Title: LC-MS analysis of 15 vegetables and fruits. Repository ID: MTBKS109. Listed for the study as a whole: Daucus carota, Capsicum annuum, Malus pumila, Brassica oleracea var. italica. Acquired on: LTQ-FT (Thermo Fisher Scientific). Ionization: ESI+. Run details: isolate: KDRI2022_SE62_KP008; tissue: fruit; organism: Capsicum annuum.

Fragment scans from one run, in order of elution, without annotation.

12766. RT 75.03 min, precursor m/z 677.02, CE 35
250.79  357, 254.14  255, 316.15  494, 428.26  286, 430.39  315, 432.44  251, 453.31  778, 467.43  961, 481.60  253, 496.45  377, 502.62  304, 509.19  412, 512.43  274, 514.40  263, 533.08  796, 547.12  346, 559.41  361, 591.45  411, 592.80  273, 604.94  326, 613.37  337, 615.48  277, 617.12  558, 619.52  348, 631.08  1000, 658.32  903, 659.31  504, 676.78  283

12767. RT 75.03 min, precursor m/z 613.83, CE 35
177.14  136, 245.24  109, 287.34  176, 306.07  233, 336.22  110, 354.11  127, 356.37  97, 368.28  121, 373.04  317, 383.39  180, 384.45  121, 397.08  109, 409.25  173, 453.23  98, 455.10  234, 493.66  154, 500.64  203, 521.51  103, 539.28  253, 556.26  167, 567.32  313, 568.66  228, 569.33  420, 570.25  264, 577.57  418, 581.33  350, 595.28  1000, 596.22  132

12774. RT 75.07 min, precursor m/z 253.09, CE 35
129.12  58, 129.89  76, 150.91  998, 151.93  1000, 168.03  80, 176.00  167, 179.54  73, 186.07  51, 187.82  57, 194.30  42, 198.18  140, 206.04  169, 208.14  97, 211.13  57, 218.13  197, 226.09  146, 236.09  695, 237.99  84, 239.09  361

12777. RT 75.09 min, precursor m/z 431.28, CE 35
133.05  87, 134.89  133, 173.09  119, 174.68  109, 176.89  89, 183.04  111, 227.07  95, 231.12  92, 255.29  94, 257.39  238, 264.98  139, 267.14  196, 273.15  121, 283.08  277, 285.21  683, 287.19  87, 321.22  97, 323.28  108, 327.35  114, 339.21  132, 342.92  108, 367.34  161, 369.11  245, 377.30  224, 385.20  102, 395.28  411, 397.21  98, 413.16  1000

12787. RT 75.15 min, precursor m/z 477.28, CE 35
262.30  40, 335.37  200, 336.36  550, 416.22  81, 458.29  130, 459.30  1000

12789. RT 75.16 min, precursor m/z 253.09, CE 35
105.96  43, 128.95  105, 129.87  154, 150.87  1000, 151.97  812, 153.09  48, 171.84  59, 176.11  138, 180.06  95, 186.08  68, 194.04  59, 198.05  95, 205.98  198, 207.87  64, 211.62  67, 217.97  61, 223.97  62, 225.95  196, 236.04  488, 238.97  455, 253.09  91

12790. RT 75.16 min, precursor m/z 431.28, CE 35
149.04  104, 156.92  64, 172.91  73, 184.99  81, 195.10  109, 209.04  87, 211.14  112, 231.18  66, 254.46  96, 255.16  132, 265.31  93, 267.10  157, 279.21  98, 281.10  77, 283.05  121, 285.29  233, 297.29  84, 325.32  68, 333.20  75, 340.75  108, 367.17  68, 369.30  207, 371.42  86, 377.15  132, 385.28  236, 395.28  415, 396.23  91, 413.18  1000

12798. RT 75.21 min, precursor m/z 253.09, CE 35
120.93  54, 128.77  58, 129.95  42, 150.97  1000, 151.90  829, 153.01  97, 169.12  44, 175.91  117, 180.05  85, 185.56  48, 186.21  87, 195.11  92, 196.97  76, 198.05  135, 206.01  153, 211.08  57, 218.06  78, 225.00  47, 225.99  286, 236.00  614, 239.06  326, 239.98  67, 252.93  53

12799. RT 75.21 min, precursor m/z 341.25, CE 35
307.28  46, 325.25  1000

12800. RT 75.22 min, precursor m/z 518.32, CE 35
184.02  1000, 500.32  645

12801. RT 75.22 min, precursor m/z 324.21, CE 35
268.13  1000

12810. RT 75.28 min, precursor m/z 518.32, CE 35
184.04  1000, 500.32  534

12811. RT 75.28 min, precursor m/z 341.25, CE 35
325.20  1000

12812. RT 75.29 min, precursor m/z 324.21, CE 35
268.10  1000

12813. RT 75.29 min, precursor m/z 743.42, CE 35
259.13  366, 269.28  381, 327.22  424, 352.82  284, 361.08  229, 365.28  251, 375.18  241, 381.35  240, 397.23  597, 408.12  493, 417.37  856, 419.11  263, 421.17  339, 496.46  414, 558.14  529, 581.08  315, 645.41  521, 665.94  1000, 668.19  252, 671.23  298, 684.37  562, 684.98  877, 697.51  287, 698.55  482, 701.62  438, 715.72  311, 724.86  919, 726.34  265

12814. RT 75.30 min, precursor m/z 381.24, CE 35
308.42  63, 346.41  67, 363.20  1000, 364.25  47

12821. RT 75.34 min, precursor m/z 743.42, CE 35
213.03  139, 287.19  155, 289.27  201, 405.32  96, 417.06  139, 420.16  143, 449.50  112, 463.36  117, 485.40  120, 487.55  112, 489.22  150, 490.26  124, 497.41  109, 569.42  100, 600.28  104, 623.61  193, 649.84  186, 653.46  166, 656.04  186, 659.36  112, 667.70  240, 671.47  298, 676.86  128, 680.20  194, 685.45  178, 701.38  212, 724.09  116, 725.46  1000

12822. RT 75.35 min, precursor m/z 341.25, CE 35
325.20  1000

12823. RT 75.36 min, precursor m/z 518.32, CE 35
184.01  1000, 500.38  521

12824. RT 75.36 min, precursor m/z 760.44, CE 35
271.07  686, 283.20  951, 289.07  289, 294.10  306, 307.12  794, 317.31  222, 379.45  187, 381.35  461, 385.29  245, 399.35  1000, 417.17  621, 433.34  299, 435.41  200, 448.31  187, 473.29  219, 491.42  290, 543.61  200, 585.92  187, 644.27  193, 651.94  330, 655.26  289, 700.63  213, 706.95  240, 710.52  166, 725.08  867, 737.70  419, 740.05  542, 741.94  585

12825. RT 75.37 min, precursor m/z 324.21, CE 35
268.12  1000

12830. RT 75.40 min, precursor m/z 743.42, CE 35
267.33  312, 271.32  179, 275.03  201, 323.09  161, 342.85  368, 352.73  1000, 391.26  234, 397.11  181, 407.39  329, 412.02  588, 441.29  187, 463.47  638, 469.22  223, 505.23  188, 545.40  284, 554.35  188, 556.50  195, 557.38  241, 581.38  294, 596.97  194, 606.91  222, 625.56  170, 643.24  168, 655.27  209, 679.19  687, 701.38  179, 706.74  236, 725.31  361

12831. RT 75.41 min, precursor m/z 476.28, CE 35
335.29  684, 415.34  94, 458.24  1000

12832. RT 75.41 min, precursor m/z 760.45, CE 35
263.31  212, 271.18  500, 281.16  392, 293.19  301, 295.49  353, 304.84  522, 317.16  260, 381.19  191, 393.15  193, 399.29  1000, 417.41  419, 435.37  376, 451.08  186, 455.21  302, 465.35  285, 497.37  212, 507.21  329, 527.30  280, 545.23  411, 568.04  207, 579.51  244, 601.39  279, 670.68  281, 723.91  181, 725.31  253, 741.45  206, 742.27  344, 751.93  449

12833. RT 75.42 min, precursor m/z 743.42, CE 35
217.30  194, 272.08  173, 280.80  123, 329.22  123, 335.33  303, 372.89  158, 382.06  135, 398.01  142, 411.32  147, 418.43  177, 423.30  289, 467.29  241, 474.13  141, 477.20  130, 486.35  154, 488.00  242, 538.31  129, 542.53  389, 582.06  409, 612.29  442, 663.26  147, 670.65  129, 677.27  147, 685.44  435, 698.10  291, 708.03  420, 716.52  177, 726.44  1000

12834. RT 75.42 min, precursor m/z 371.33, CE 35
268.24  1000, 353.19  63

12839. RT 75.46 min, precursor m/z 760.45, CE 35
226.93  236, 241.19  276, 271.28  376, 281.40  284, 293.27  298, 307.31  259, 311.25  397, 325.14  205, 347.29  344, 353.13  190, 363.47  253, 381.29  463, 387.45  205, 417.22  817, 425.36  261, 452.96  296, 509.17  393, 555.29  338, 580.97  445, 596.96  290, 622.31  222, 637.35  205, 715.57  496, 724.30  294, 728.73  351, 741.84  1000, 742.84  377, 743.47  313

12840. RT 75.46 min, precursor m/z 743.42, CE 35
223.99  895, 323.26  516, 375.16  517, 383.02  619, 397.13  651, 400.37  309, 414.04  319, 434.88  507, 452.01  268, 472.06  272, 485.29  245, 495.14  257, 501.08  237, 540.25  303, 564.43  257, 588.47  267, 596.52  486, 598.24  1000, 614.29  598, 658.43  407, 665.84  219, 672.31  299, 694.49  412, 700.32  268, 707.56  476, 712.63  246, 716.73  319, 726.16  856

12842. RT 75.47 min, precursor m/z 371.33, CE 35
268.23  1000, 353.25  64

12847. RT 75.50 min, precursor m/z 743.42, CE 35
267.48  556, 305.10  518, 399.63  278, 412.48  406, 418.17  281, 445.21  572, 460.38  626, 497.80  345, 508.49  591, 517.23  383, 546.22  247, 572.56  542, 582.44  818, 600.13  398, 607.96  451, 611.37  268, 649.28  301, 656.16  384, 666.26  270, 673.24  324, 680.44  378, 682.20  257, 701.50  822, 708.40  1000, 712.29  246, 716.60  280, 725.67  701, 726.47  618

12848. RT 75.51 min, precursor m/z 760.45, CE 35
251.23  291, 271.36  243, 280.89  1000, 301.10  265, 314.54  442, 362.93  249, 379.43  276, 400.79  271, 402.25  228, 404.48  202, 413.28  406, 417.17  365, 418.30  996, 470.75  338, 481.05  290, 513.54  370, 523.48  250, 541.21  231, 563.47  292, 564.30  372, 598.66  484, 628.55  379, 636.54  344, 687.00  240, 690.48  338, 710.70  202, 739.37  281, 743.14  660

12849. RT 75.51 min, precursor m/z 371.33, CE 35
268.26  1000, 353.25  63

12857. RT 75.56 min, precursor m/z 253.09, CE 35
102.99  41, 128.89  47, 130.01  62, 146.10  67, 149.87  55, 150.95  1000, 151.90  964, 161.82  47, 167.83  50, 170.04  51, 171.99  53, 176.12  125, 180.00  74, 183.83  43, 188.07  62, 190.25  40, 194.01  135, 198.10  110, 205.95  344, 208.13  116, 210.14  94, 217.97  128, 226.14  250, 235.98  607, 239.03  187, 253.10  73

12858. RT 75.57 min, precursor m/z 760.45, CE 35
266.03  335, 271.27  601, 272.98  301, 286.96  287, 360.22  270, 361.18  237, 382.29  316, 385.06  240, 393.10  271, 399.47  441, 418.23  674, 426.45  381, 505.03  279, 524.46  315, 529.12  1000, 554.71  290, 562.59  472, 626.35  280, 667.59  840, 685.22  380, 690.09  262, 700.94  308, 701.68  299, 715.02  262, 725.16  374, 729.31  407, 733.51  313, 742.85  375

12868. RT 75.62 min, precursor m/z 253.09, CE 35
103.91  57, 128.90  148, 129.97  150, 145.92  144, 150.84  1000, 151.97  972, 152.84  201, 167.86  57, 170.16  103, 173.95  53, 176.04  411, 180.33  56, 186.03  82, 190.02  70, 193.97  77, 198.02  88, 206.00  103, 208.03  68, 211.90  65, 212.97  57, 217.07  77, 218.02  339, 224.16  64, 226.09  283, 236.06  774, 237.96  68, 239.08  333, 240.03  76

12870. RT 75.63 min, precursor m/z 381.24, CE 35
308.42  59, 311.21  103, 318.28  49, 328.35  168, 329.36  156, 346.27  743, 347.36  94, 363.22  1000, 364.25  585

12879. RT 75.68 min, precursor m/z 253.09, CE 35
103.86  54, 128.85  111, 129.78  195, 145.89  128, 150.86  1000, 151.89  1000, 152.97  94, 157.98  109, 161.99  72, 168.13  74, 169.25  52, 175.93  222, 180.09  78, 194.01  67, 195.15  75, 198.11  66, 205.95  262, 208.10  226, 210.02  52, 212.06  59, 213.04  51, 218.05  179, 224.01  67, 225.97  213, 236.13  667, 237.97  55, 239.07  302, 239.98  78

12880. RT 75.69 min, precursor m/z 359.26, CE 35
247.20  66, 251.22  135, 269.01  55, 323.31  123, 341.19  1000

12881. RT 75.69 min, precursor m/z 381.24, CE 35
328.31  101, 329.33  154, 346.26  578, 347.35  74, 363.30  1000, 364.37  367

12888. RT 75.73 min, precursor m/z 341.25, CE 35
325.22  1000

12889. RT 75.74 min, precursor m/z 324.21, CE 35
268.13  1000

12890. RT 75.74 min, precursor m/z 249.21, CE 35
100.84  82, 114.84  470, 116.94  162, 137.10  44, 172.49  222, 173.09  1000, 175.03  108, 191.07  68, 192.93  42, 203.18  62, 231.01  398

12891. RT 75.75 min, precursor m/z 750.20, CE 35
280.14  348, 339.34  230, 403.44  289, 406.98  222, 420.53  759, 459.31  388, 465.29  359, 467.33  423, 468.56  618, 488.82  307, 501.11  324, 506.84  442, 521.99  424, 575.02  464, 588.99  410, 602.40  432, 619.34  741, 629.24  163, 633.54  267, 637.46  203, 661.19  569, 678.49  199, 689.26  632, 704.18  313, 712.75  399, 729.16  919, 731.82  825, 732.56  1000

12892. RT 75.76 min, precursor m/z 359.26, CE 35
251.16  108, 323.17  91, 341.19  1000

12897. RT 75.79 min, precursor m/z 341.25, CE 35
307.26  47, 325.19  1000

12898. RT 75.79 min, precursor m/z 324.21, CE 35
268.09  1000

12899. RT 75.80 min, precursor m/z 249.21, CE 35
100.87  53, 114.92  365, 116.96  148, 172.98  1000, 174.99  79, 191.12  41, 193.08  54, 231.11  161

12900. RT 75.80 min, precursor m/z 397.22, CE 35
160.99  48, 238.78  59, 259.79  62, 283.33  57, 297.21  49, 337.24  49, 339.21  56, 341.19  55, 351.14  60, 354.47  51, 379.21  1000, 380.27  54

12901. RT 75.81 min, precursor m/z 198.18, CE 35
66.85  134, 68.81  442, 70.88  115, 71.94  200, 78.88  120, 80.81  415, 82.90  1000, 85.94  188, 92.96  453, 94.88  471, 96.32  126, 96.98  886, 99.94  312, 106.93  612, 108.98  152, 110.96  384, 113.93  330, 121.00  611, 124.01  120, 125.02  254, 128.03  232, 135.06  220, 139.01  122, 141.94  93, 156.16  122, 163.05  141, 180.11  379, 181.03  100

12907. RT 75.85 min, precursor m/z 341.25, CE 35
325.19  1000

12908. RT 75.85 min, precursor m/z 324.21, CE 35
268.12  1000
